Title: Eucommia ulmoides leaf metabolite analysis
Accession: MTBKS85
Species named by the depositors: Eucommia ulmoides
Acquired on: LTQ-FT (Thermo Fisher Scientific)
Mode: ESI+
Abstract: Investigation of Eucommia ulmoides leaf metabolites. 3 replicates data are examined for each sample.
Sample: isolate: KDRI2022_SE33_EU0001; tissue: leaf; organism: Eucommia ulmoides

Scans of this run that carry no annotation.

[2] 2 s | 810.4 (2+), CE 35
strong (>30%): 680.0 736.3 736.9
medium (5-30%): 665.8 666.4 722.6 727.7 788.1 793.3 994.4 1065.5 1164.5 1165.6 1221.6
weak (<5%): 671.1 1066.6 1222.6

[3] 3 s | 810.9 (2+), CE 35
strong (>30%): 680.0 736.3 737.0 788.1 1164.5
medium (5-30%): 308.2 456.3 666.1 680.9 722.4 723.1 727.7 792.9 793.7 994.5 1065.5 1165.5 1221.6 1222.6
weak (<5%): 789.0 801.5 1066.4

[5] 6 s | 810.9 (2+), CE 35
strong (>30%): 680.0 736.4 737.0
medium (5-30%): 666.1 681.0 722.6 727.7 787.8 788.5 793.1 794.0 801.7 994.5 1065.4 1066.4 1164.5 1165.6 1221.6 1222.6
weak (<5%): 308.2 671.6 1166.6

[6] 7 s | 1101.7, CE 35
strong (>30%): 665.3 1083.7
medium (5-30%): 485.3 486.3 607.3 637.5 647.3 891.4 1043.5
weak (<5%): 514.2 712.4

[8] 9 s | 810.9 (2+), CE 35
strong (>30%): 736.6
medium (5-30%): 665.9 679.8 680.5 722.4 723.1 737.5 787.9 788.6 793.3 1065.5 1164.5 1165.6 1221.6
weak (<5%): 666.6 727.7 1066.5 1222.6

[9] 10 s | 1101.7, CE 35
strong (>30%): 665.3
medium (5-30%): 485.2 486.3 607.4 647.4 988.4 1043.3 1083.6
weak (<5%): 339.3 504.4 892.2 970.4

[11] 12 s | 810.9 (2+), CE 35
strong (>30%): 680.1 736.6
medium (5-30%): 666.1 722.6 737.5 788.1 793.6 1065.5 1164.5 1165.5 1221.5
weak (<5%): 681.0 727.7 801.7 1066.5 1222.6

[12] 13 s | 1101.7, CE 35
strong (>30%): 647.3 665.3
medium (5-30%): 339.3 485.3 486.2 607.3 970.6 1043.4 1083.5
weak (<5%): 391.1 892.3

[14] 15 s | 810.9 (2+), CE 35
strong (>30%): 680.0 736.3 737.0 788.1 1164.5
medium (5-30%): 665.8 666.4 681.0 722.4 723.1 727.7 788.9 792.8 793.6 801.8 994.4 1065.5 1066.5 1165.6 1221.6 1222.5
weak (<5%): 671.3

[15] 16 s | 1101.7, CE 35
strong (>30%): 647.4 665.3
medium (5-30%): 339.2 485.3 486.4 607.3 834.3 891.4 970.6 1043.4 1083.5
weak (<5%): 504.2 892.4

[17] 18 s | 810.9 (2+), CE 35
strong (>30%): 680.1 736.6
medium (5-30%): 665.8 666.5 722.6 737.5 788.1 793.2 1065.5 1164.5 1165.5 1221.6
weak (<5%): 680.9 727.7 1222.6

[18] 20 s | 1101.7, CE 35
strong (>30%): 665.3
medium (5-30%): 485.3 486.3 504.4 607.3 647.4 892.4 1043.5 1083.6
weak (<5%): 339.2 891.5 970.4

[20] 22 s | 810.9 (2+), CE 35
strong (>30%): 680.0 736.4 737.0
medium (5-30%): 666.2 680.9 722.7 727.6 788.1 793.0 793.6 801.7 994.5 1065.5 1066.5 1164.5 1165.5 1221.6 1222.5
weak (<5%): 789.0

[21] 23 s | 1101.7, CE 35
strong (>30%): 665.3
medium (5-30%): 485.4 486.2 607.3 647.3 892.5 1043.4 1083.6
weak (<5%): 339.2 504.3 891.4 970.4

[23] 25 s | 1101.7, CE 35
strong (>30%): 665.3
medium (5-30%): 339.2 485.3 486.4 504.4 607.4 647.4 745.4 834.2 891.5 892.5 1043.4 1083.7
weak (<5%): 988.5 1073.6

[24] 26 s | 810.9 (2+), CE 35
strong (>30%): 680.0 736.3 737.0 788.1 1164.5
medium (5-30%): 308.2 666.1 680.9 722.7 727.9 793.2 794.0 801.7 994.5 1065.4 1066.5 1165.5 1221.6 1222.7
weak (<5%): 789.1 1166.6

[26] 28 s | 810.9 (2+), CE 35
strong (>30%): 680.1 736.4 737.0 1164.5
medium (5-30%): 666.1 680.9 722.6 727.7 788.1 793.1 793.7 801.6 994.4 1065.4 1165.6 1221.6 1222.5
weak (<5%): 308.2 1066.5 1166.6

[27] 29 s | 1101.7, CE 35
strong (>30%): 665.4
medium (5-30%): 339.1 485.3 486.3 607.2 647.3 891.4 892.5 1043.5 1083.7
weak (<5%): 598.4

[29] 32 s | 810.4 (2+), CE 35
strong (>30%): 680.0 736.6
medium (5-30%): 666.1 722.4 723.1 737.5 788.1 793.6 1065.5 1066.5 1164.5 1165.6 1221.6
weak (<5%): 680.9 727.7 994.4 1222.6

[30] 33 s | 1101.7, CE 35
strong (>30%): 665.3 1043.4 1083.5
medium (5-30%): 339.2 485.3 486.3 607.3 632.3 647.3 891.2 892.2
weak (<5%): 391.3 504.3 988.4

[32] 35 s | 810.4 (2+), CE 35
strong (>30%): 680.1 736.4 737.0
medium (5-30%): 666.1 680.9 722.6 727.9 787.9 788.7 793.1 794.0 801.7 994.5 1065.5 1066.6 1164.5 1165.6 1221.5 1222.6

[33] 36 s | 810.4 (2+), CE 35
strong (>30%): 680.0 736.6
medium (5-30%): 666.0 722.5 727.9 788.1 793.2 1065.5 1164.5 1165.6 1221.5 1222.6
weak (<5%): 994.5

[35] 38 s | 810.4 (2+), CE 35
strong (>30%): 680.1 736.6
medium (5-30%): 665.8 666.4 722.6 727.8 737.6 788.2 793.2 1065.5 1164.6 1165.6 1221.6
weak (<5%): 681.0 793.9 1066.5

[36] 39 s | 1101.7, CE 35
strong (>30%): 665.3 1083.5
medium (5-30%): 485.3 486.3 607.4 647.4 891.4 892.5 970.5 988.4 1043.5
weak (<5%): 339.1 745.3

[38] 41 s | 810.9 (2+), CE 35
strong (>30%): 679.8 736.6
medium (5-30%): 665.9 666.6 680.5 722.6 727.8 737.5 787.9 788.6 792.9 1065.5 1164.5 1165.5 1221.6
weak (<5%): 793.6 1222.6

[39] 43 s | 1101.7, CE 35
strong (>30%): 647.3 665.4 1083.7
medium (5-30%): 339.2 485.3 486.3 607.3 1043.3
weak (<5%): 874.9 891.3 970.3 1073.4

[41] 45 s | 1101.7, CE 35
strong (>30%): 665.4
medium (5-30%): 339.2 485.3 486.4 607.3 647.3 891.4 892.4 1043.4 1083.6
weak (<5%): 372.3 536.4 632.3 970.5

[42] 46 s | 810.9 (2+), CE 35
strong (>30%): 680.1 736.6
medium (5-30%): 666.1 680.9 722.7 737.5 788.1 793.3 801.7 1065.5 1164.6 1165.6 1221.5 1222.6
weak (<5%): 727.7 1066.5

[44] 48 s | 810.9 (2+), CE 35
strong (>30%): 680.0 736.6
medium (5-30%): 666.1 680.9 722.6 737.4 788.1 793.6 1065.5 1164.5 1165.5 1221.6
weak (<5%): 727.7

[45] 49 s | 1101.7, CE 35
strong (>30%): 647.4 665.3
medium (5-30%): 339.3 391.2 485.4 486.2 607.4 834.4 892.3 970.3 1043.4 1083.6
weak (<5%): 504.3 891.4
